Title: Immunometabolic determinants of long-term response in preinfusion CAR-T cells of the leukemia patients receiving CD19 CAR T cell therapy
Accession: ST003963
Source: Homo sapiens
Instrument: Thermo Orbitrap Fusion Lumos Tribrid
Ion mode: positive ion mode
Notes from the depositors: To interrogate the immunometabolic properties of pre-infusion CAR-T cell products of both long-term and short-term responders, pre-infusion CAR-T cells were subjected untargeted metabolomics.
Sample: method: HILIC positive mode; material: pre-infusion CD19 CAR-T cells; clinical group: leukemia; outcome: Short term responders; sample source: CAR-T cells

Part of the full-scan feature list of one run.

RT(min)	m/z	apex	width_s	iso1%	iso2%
4.80	210.1003	9.8e4	30	-	-
4.80	480.3451	9.5e4	9	-	-
4.81	75.0996	5.5e5	3	-	-
4.81	115.1229	3.7e5	10	-	-
4.81	544.3397	1.7e5	7	32	-
4.81	494.3606	1.2e5	5	-	-
4.83	83.0603	6.3e5	6	-	-
4.83	111.0916	4.8e5	4	-	-
4.84	88.1120	1.9e5	4	-	-
4.85	115.1229	4.0e5	11	-	-
4.85	146.1540	3.4e5	22	-	-
4.86	111.0916	5.9e5	2	-	-
4.86	546.3545	1.5e5	3	29	-
4.86	302.1752	9.4e4	6	-	-
4.87	522.3554	8.4e5	3	26	-
4.87	101.0709	4.6e5	7	-	-
4.87	466.3292	1.7e5	10	-	-
4.87	510.3554	1.4e5	3	-	-
4.88	520.3394	2.4e5	3	37	-
4.88	601.5187	1.4e5	4	-	-
4.89	178.2857	1.6e5	5	-	-
4.89	518.3218	1.1e5	4	-	-
4.90	115.0865	4.7e5	7	-	-
4.91	101.1072	2.7e5	5	-	-
4.91	136.0949	1.8e5	4	-	-
4.91	438.2981	1.6e5	4	-	-
4.91	651.5344	1.6e5	7	-	-
4.91	653.5498	1.5e5	5	45	-
4.91	494.3244	9.8e4	4	-	-
4.92	482.3606	1.9e5	3	-	-
4.92	625.5189	8.8e5	8	44	-
4.92	131.1178	5.7e5	27	-	-
4.93	111.0916	6.1e5	5	9	-
4.94	599.5036	2.8e5	4	39	-
4.94	603.5345	2.0e5	4	42	-
4.94	247.1077	1.3e5	6	-	-
4.94	401.2069	1.1e5	4	-	-
4.94	788.5422	1.0e5	7	44	-
4.95	101.1073	3.9e5	3	-	-
4.95	182.1653	2.1e5	8	-	-
4.95	652.4180	1.1e5	5	-	-
4.96	115.0865	4.6e5	4	-	-
4.96	482.3241	3.2e5	4	35	-
4.96	152.0473	2.3e5	28	-	-
4.96	178.1227	1.8e5	29	-	-
4.96	157.1335	1.4e5	19	-	-
4.96	176.1394	8.9e4	22	-	-
4.97	210.1601	2.1e5	9	-	-
4.97	395.1956	1.4e5	21	-	-
4.97	790.5577	1.0e5	8	39	-
4.98	480.3085	1.3e5	3	-	-
4.99	129.1022	5.0e5	3	-	-
4.99	236.1759	1.3e5	8	-	-
4.99	694.4649	1.2e5	4	32	-
5.00	83.0603	6.4e5	5	-	-
5.00	131.1178	5.8e5	4	-	-
5.00	101.1073	3.8e5	10	-	-
5.01	125.1073	5.0e5	18	-	-
5.01	454.2929	1.8e5	4	29	-
5.01	262.1914	1.6e5	15	-	-
5.01	102.0913	1.1e5	16	-	-
5.03	666.4336	4.1e5	4	46	10
5.03	267.2068	1.6e5	15	-	-
5.04	219.0798	9.1e4	14	-	-
5.05	392.2464	2.9e5	41	-	-
5.05	196.1445	1.9e5	9	-	-
5.05	131.0815	1.2e5	15	-	-
5.05	113.0457	1.1e5	15	-	-
5.05	175.0012	1.1e5	32	-	-
5.05	154.1339	9.7e4	8	-	-
5.06	128.1182	7.7e5	4	7	-
5.06	131.1178	6.8e5	3	8	-
5.06	158.0124	4.1e5	25	-	-
5.06	99.0916	2.7e5	4	-	-
5.07	200.0231	2.3e5	18	-	-
5.07	202.9941	1.1e5	16	-	-
5.08	144.1132	7.3e5	5	-	-
5.08	157.9746	3.0e5	27	-	-
5.08	165.0509	2.3e5	29	-	-
5.09	83.0603	6.7e5	5	-	-
5.09	261.0779	2.0e5	14	-	-
5.09	116.1069	1.4e5	9	-	-
5.09	652.4176	1.4e5	6	-	-
5.09	177.1387	1.4e5	25	-	-
5.09	186.1602	9.9e4	3	-	-
5.10	122.0812	4.3e5	10	-	-
5.10	359.1245	2.9e5	11	20	-
5.10	386.1242	1.5e5	11	-	-
5.10	137.1072	1.4e5	8	-	-
5.10	141.0785	9.5e4	9	-	-
5.11	152.0706	3.8e5	22	10	11
5.11	112.0505	3.7e5	6	-	-
5.11	120.0808	2.3e5	9	-	-
5.11	100.0869	1.7e5	22	-	-
5.11	324.1837	1.5e5	23	-	-
5.11	223.0827	1.4e5	37	-	-
5.11	159.9700	1.3e5	16	-	-
5.11	175.9852	1.2e5	16	-	-
5.11	100.1120	1.1e5	13	-	-
5.11	263.0888	1.1e5	10	-	-
5.11	166.0862	1.0e5	24	-	-
5.11	247.0939	1.0e6	12	12	-
5.11	247.1078	3.0e5	5	-	-
5.11	106.0862	2.2e5	20	-	-
5.11	245.1861	2.0e5	7	-	-
5.11	262.0856	2.0e5	13	-	-
5.11	435.1795	1.5e5	24	-	-
5.11	408.1799	1.5e5	16	28	-
5.11	130.0651	1.4e5	4	-	-
5.11	186.9931	1.3e5	13	-	-
5.11	154.0863	1.0e5	16	-	-
5.11	187.0628	1.0e5	4	-	-
5.11	310.1681	9.8e4	20	-	-
5.11	278.1054	9.4e4	11	-	-
5.12	87.0916	4.7e5	28	-	-
5.12	143.1179	2.8e5	15	-	-
5.12	112.0869	1.0e5	8	-	-
5.12	174.9568	9.0e4	15	-	-
5.13	71.0603	7.6e5	3	5	-
5.13	129.1022	7.4e5	12	7	-
5.13	241.2038	1.8e5	4	33	-
5.13	197.1285	1.6e5	12	-	-
5.13	165.1386	1.4e5	5	-	-
5.13	121.0760	1.2e5	4	-	-
5.13	182.0813	1.2e5	15	-	-
5.13	73.0760	1.0e5	11	-	-
5.14	337.1427	5.9e5	15	16	-
5.14	182.1652	2.4e5	4	-	-
5.14	537.8789	1.1e5	16	-	-
5.16	137.0457	6.6e5	7	7	-
5.16	87.0916	4.9e5	13	-	-
5.16	156.9840	2.1e5	4	-	-
5.16	269.0881	1.1e5	7	-	-
5.18	83.0603	7.3e5	8	-	-
5.18	152.0567	9.2e4	19	-	-
5.19	96.0443	2.4e5	59	-	-
5.19	174.1601	9.3e4	5	-	-
5.20	75.0997	9.6e5	10	-	-
5.20	131.1178	5.8e5	3	-	-
5.20	112.0505	5.5e5	14	7	-
5.20	236.1759	1.6e5	8	-	-
5.22	187.1078	1.3e5	39	-	-
5.26	129.1022	6.0e5	6	-	-
5.27	170.1287	3.4e5	5	-	-
5.28	178.2847	1.8e5	4	-	-
5.30	83.0603	6.1e5	15	-	-
5.30	156.1131	3.5e5	5	7	-
5.30	196.1445	1.2e5	7	-	-
5.30	102.0913	9.5e4	11	-	-
5.31	122.0964	8.3e5	4	-	-
5.32	95.0603	2.7e5	6	-	-
5.32	88.0756	2.0e5	19	-	-
5.33	97.0759	4.3e5	7	-	-
5.35	178.2861	1.4e5	3	-	-
5.35	73.0760	1.1e5	6	-	-
5.36	100.0756	2.7e5	79	-	-
5.37	87.0916	3.7e5	12	-	-
5.38	131.1178	5.6e5	8	-	-
5.38	114.1025	1.0e5	5	-	-
5.42	129.1022	5.0e5	5	-	-
5.43	131.1178	5.5e5	4	-	-
5.43	117.1134	1.9e5	5	-	-
5.43	176.1394	1.2e5	6	-	-
5.43	153.0904	1.1e5	6	-	-
5.43	269.9764	4.0e5	2	-	-
5.43	347.9538	3.3e5	2	15	13
5.43	425.9313	1.7e5	4	27	-
5.43	327.1413	1.2e5	5	-	-
5.43	197.9885	1.1e5	2	-	-
5.44	98.0712	4.3e5	2	-	-
5.44	258.9757	1.1e5	5	-	-
5.44	503.9084	1.1e5	4	-	-
5.44	257.9553	9.0e4	4	-	-
5.45	90.0913	2.1e5	38	-	-
5.46	105.1102	1.8e5	3	-	-
5.48	131.1178	5.3e5	7	-	-
5.48	365.5505	1.1e5	13	-	-
5.49	122.0964	8.3e5	10	-	-
5.51	178.2835	1.7e5	2	-	-
5.52	122.0964	7.2e5	3	-	-
5.52	551.0618	2.5e5	27	-	-
5.52	391.0535	1.5e5	10	-	-
5.52	393.0506	1.5e5	16	-	-
5.52	448.0509	1.3e5	17	-	-
5.52	660.0634	1.1e5	13	-	-
5.52	179.0406	7.0e5	26	-	-
5.52	338.0504	6.7e5	27	-	-
5.52	285.0471	6.3e5	27	-	-
5.52	340.0473	5.2e5	27	-	-
5.52	287.0441	4.1e5	27	-	-
5.52	283.0500	3.9e5	17	-	-
5.52	553.0587	3.7e5	15	-	-
5.52	554.0569	3.4e5	15	-	-
5.52	336.0533	3.0e5	16	-	-
5.52	446.0538	2.4e5	15	-	-
5.52	499.0569	2.0e5	14	-	-
5.52	497.0599	1.7e5	16	-	-
5.52	607.0601	1.6e5	11	40	42
5.52	501.0539	1.6e5	26	-	-
5.52	721.0547	1.6e5	15	-	-
